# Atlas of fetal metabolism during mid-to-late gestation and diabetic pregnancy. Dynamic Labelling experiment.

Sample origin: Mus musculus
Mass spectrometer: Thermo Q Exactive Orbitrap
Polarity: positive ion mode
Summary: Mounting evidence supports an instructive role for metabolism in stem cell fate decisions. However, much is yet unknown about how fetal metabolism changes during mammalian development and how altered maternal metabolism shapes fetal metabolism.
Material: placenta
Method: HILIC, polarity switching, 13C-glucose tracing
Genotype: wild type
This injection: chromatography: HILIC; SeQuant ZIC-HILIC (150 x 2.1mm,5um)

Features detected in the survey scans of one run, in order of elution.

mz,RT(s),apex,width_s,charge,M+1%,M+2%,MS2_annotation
212.0434,521,3.4e6,13,1,4,-,
428.0359,521,1.1e6,13,1,11,3,
231.0972,521,4.5e5,13,1,10,-,
423.1300,521,2.1e5,13,-,-,-,
204.0866,525,8.9e5,16,1,8,-,C8H14NO5+
608.0878,525,7.6e5,16,1,19,6,
138.0549,525,3.7e5,13,1,9,-,C7H8NO2+
324.0584,525,2.3e5,16,1,11,-,
630.0697,525,2.0e5,16,1,20,-,
309.1650,528,7.0e5,16,1,14,3,C12H25N2O7+
291.1545,528,3.2e5,16,1,12,-,
282.2786,528,2.5e5,13,-,-,-,
203.0525,531,3.2e5,13,-,-,-,
234.0767,534,1.4e6,20,1,7,4,
250.0505,534,3.2e5,16,1,6,7,
142.0263,538,3.1e6,16,1,2,1,
283.0449,538,1.2e6,13,1,4,2,
164.0081,538,4.0e5,23,1,3,-,
114.0915,538,3.5e5,29,1,8,-,
131.1179,538,3.0e5,16,1,9,-,C6H14N2O [M+H]+
305.0267,538,3.0e5,16,1,4,-,
353.1134,538,3.0e5,16,1,9,4,
424.0636,538,2.7e5,13,-,-,-,
276.1549,541,1.7e6,13,1,12,-,C11H21N3O5 [M+H]+
104.1073,541,1.7e6,10,-,-,-,
527.1572,541,2.1e5,23,1,19,5,
104.1031,551,2.4e5,13,-,-,-,
104.1073,554,4.2e7,16,1,0,-,
105.1105,554,2.3e6,16,1,2,-,
324.0583,560,2.0e5,13,1,9,-,
337.1709,564,1.1e6,16,1,14,3,
343.1910,564,2.1e5,16,-,-,-,
309.1649,567,7.2e5,16,1,14,3,C12H25N2O7+
291.1544,567,2.7e5,16,1,16,-,
79.0218,571,1.0e6,77,-,-,-,
529.9842,574,2.4e5,19,1,12,-,
508.0020,577,1.8e6,16,1,10,4,
118.0864,577,1.6e6,29,-,-,-,
405.0086,577,6.2e5,13,1,10,2,C9H15N2O12P2+
175.1439,577,6.2e5,16,1,8,-,C8H19N2O2+
162.1123,577,4.6e5,23,1,6,-,C7H16NO3+
291.1292,577,2.6e5,16,1,12,-,C10H19N4O6+
242.6416,590,4.0e5,16,2,25,-,
427.0943,590,2.0e5,16,-,-,-,
283.0184,593,3.0e5,13,1,8,-,
203.1502,597,1.2e6,17,1,8,-,
277.1025,600,1.2e6,14,1,12,4,.gamma.-Glutamyl-L-glutamic Acid; C10H16N2O7 [M+H]+
79.0218,603,1.0e6,17,-,-,-,
171.1127,603,5.3e5,27,-,-,-,C8H15N2O2+
112.0872,603,4.2e5,34,1,5,-,
192.0501,610,2.1e5,14,-,-,-,
709.9331,614,3.7e5,21,1,3,-,
710.0762,614,3.7e5,21,-,-,-,
709.7900,614,2.8e5,21,1,6,-,
828.0875,614,2.2e5,17,1,6,-,
710.2195,617,2.6e5,24,-,-,-,
212.0948,631,2.0e7,23,1,7,4,C7H18NO4S+
307.0828,631,2.7e6,13,2,24,-,
79.0217,631,1.1e6,46,-,-,-,
711.1252,631,3.2e5,13,-,-,-,
308.0812,631,1.9e5,13,2,27,-,
194.0844,631,1.9e5,228,1,9,-,C7H16NO3S+
613.1583,634,8.2e6,17,1,24,10,
171.1126,634,8.1e5,87,1,8,-,C8H15N2O2+
635.1400,634,7.5e5,17,1,25,8,
160.0755,634,4.6e5,26,1,11,-,
276.1952,634,2.4e5,796,1,20,-,C17H26NO2+
189.1595,637,3.2e6,17,1,9,-,C9H21N2O2+
484.9748,637,3.0e5,13,1,12,-,
556.1367,637,1.8e5,13,-,-,-,
234.0766,647,6.9e5,366,1,7,5,C7H17NNaO4S+
191.1388,647,3.9e5,17,1,8,-,
104.0709,647,1.9e5,225,-,-,-,C4H10NO2+
215.0158,650,1.3e6,17,1,9,6,
116.0707,654,8.7e5,23,1,5,-,
133.0971,654,7.1e5,23,1,5,-,
115.0867,654,2.2e5,20,1,6,-,
444.0305,657,2.4e5,13,1,11,-,
606.0831,657,2.3e5,13,1,20,-,C16H26N5O16P2+
189.1343,664,2.3e5,20,1,7,-,Targinine; C7H16N4O2 [M+H]+
161.1283,674,2.8e6,17,1,8,-,N-Methyllysine; C7H16N2O2 [M+H]+
130.0862,674,4.3e5,17,1,7,-,C6H12NO2+
137.0708,684,9.9e5,20,1,7,-,
251.1596,690,3.3e6,20,1,12,3,C10H23N2O5+
79.0218,690,9.7e5,20,-,-,-,
257.1797,690,6.7e5,20,1,4,-,
233.1492,690,4.1e5,20,1,13,2,
325.1598,707,2.1e5,17,1,13,-,
147.1126,710,6.8e6,10,1,10,1,
246.1808,710,1.2e6,17,1,12,-,C11H24N3O3+
130.0862,714,5.8e6,19,1,7,1,
84.0812,714,6.7e5,13,1,5,-,
358.1998,714,6.0e5,16,1,14,5,
129.1023,714,2.8e5,16,1,7,-,
169.0946,717,8.5e5,19,-,-,-,
84.0813,717,6.5e5,19,1,5,-,
191.0764,717,5.2e5,19,1,6,-,
158.0922,736,2.3e5,10,1,7,-,C6H12N3O2+
175.1187,740,1.9e7,23,1,7,-,Arginine; C6H14N4O2 [M+H]+
197.1006,740,1.9e5,16,-,-,-,Arginine; C6H14N4O2 [M+Na]+
176.1162,743,2.7e5,23,1,7,-,
344.0580,756,8.4e5,13,1,12,-,C11H15NNaO10+
322.0762,756,6.2e5,13,1,12,-,C11H16NO10+
189.1344,762,3.5e6,19,1,8,-,Homoarginine; C7H16N4O2 [M+H]+
79.0217,775,1.1e6,42,-,-,-,
171.1126,795,3.3e5,111,-,-,-,C8H15N2O2+
79.0218,876,1.1e6,17,-,-,-,
168.9458,929,3.8e5,46,-,-,-,
128.9535,932,1.1e7,17,1,1,1,
234.9174,932,1.3e6,21,1,3,1,
274.9097,932,9.9e5,40,1,2,1,
340.8813,932,5.1e5,50,1,4,2,
380.8737,932,3.2e5,47,1,4,-,
446.8455,932,2.9e5,37,1,6,3,
552.8096,932,2.1e5,30,1,6,3,
79.0217,939,1.2e6,21,-,-,-,
144.9273,946,6.1e5,17,-,-,-,
79.0217,950,1.2e6,24,-,-,-,
94.9300,956,1.7e6,13,-,-,-,
176.8751,960,4.0e6,17,1,1,22,
250.0504,960,1.3e6,30,1,7,8,
160.9012,960,9.7e5,34,1,1,14,
96.9280,960,2.9e5,17,-,-,-,
314.7866,960,2.6e5,17,-,-,-,
243.9802,960,2.2e5,24,1,5,13,
94.9300,963,1.5e6,17,-,-,-,
144.9273,980,6.6e5,24,1,1,7,
234.9173,993,2.1e5,89,1,3,2,
128.9535,997,9.8e5,105,-,-,-,
79.0218,1041,1.2e6,54,-,-,-,
79.0217,1068,1.3e6,44,-,-,-,
79.0217,1142,1.3e6,56,-,-,-,
79.0217,1228,1.4e6,112,-,-,-,
234.0766,1254,8.8e5,372,-,-,-,C7H17NNaO4S+
79.0217,1271,1.4e6,36,-,-,-,
212.0948,1297,8.9e6,419,1,7,5,C7H18NO4S+
79.0217,1320,1.3e6,36,-,-,-,
112.1123,1330,4.1e5,46,-,-,-,C7H14N+
79.0217,1346,1.4e6,66,-,-,-,
365.2061,1379,1.9e5,16,1,21,-,
276.1952,1383,4.1e6,13,1,18,2,C17H26NO2+
149.0232,1383,9.5e5,16,1,9,-,
172.1330,1383,7.5e5,16,1,9,-,C9H18NO2+
228.1954,1383,7.1e5,16,1,13,-,C13H26NO2+
109.1014,1383,4.2e5,16,1,8,-,C8H13+
290.2682,1383,3.5e5,13,-,-,-,C16H36NO3+
155.1064,1383,3.4e5,16,1,8,-,
220.1328,1383,3.0e5,13,1,12,-,
234.1847,1383,2.9e5,13,1,14,-,
113.1155,1383,2.6e5,13,-,-,-,
205.0857,1383,2.3e5,16,1,11,-,
161.0959,1383,2.2e5,13,-,-,-,
383.2166,1383,1.9e5,19,1,22,-,
316.1875,1383,1.9e5,13,-,-,-,
171.1126,1386,4.9e5,416,-,-,-,C8H15N2O2+
313.1426,1386,2.2e5,13,1,19,-,
279.0927,1389,2.3e6,13,1,19,1,
338.3408,1389,2.0e6,13,1,24,3,
256.2629,1389,1.9e5,13,-,-,-,
114.0915,1389,1.9e5,735,-,-,-,
663.4521,1399,2.8e5,23,1,46,11,
144.9820,1402,1.9e5,26,1,4,47,
79.0217,1422,1.1e6,37,-,-,-,
171.1125,1485,4.8e5,47,-,-,-,C8H15N2O2+
114.0914,1485,1.9e5,43,-,-,-,
79.0217,1492,1.3e6,97,-,-,-,
114.0914,1495,1.8e5,20,-,-,-,
171.1126,1532,5.4e5,47,-,-,-,C8H15N2O2+
171.1126,1562,5.4e5,33,-,-,-,C8H15N2O2+
79.0217,1572,1.1e6,43,-,-,-,
114.0914,1572,1.9e5,93,-,-,-,
171.1126,1602,5.7e5,77,-,-,-,C8H15N2O2+
114.0914,1612,1.9e5,17,-,-,-,
130.1590,1665,1.9e6,37,1,9,-,C8H20N+
171.1126,1665,5.3e5,30,-,-,-,C8H15N2O2+
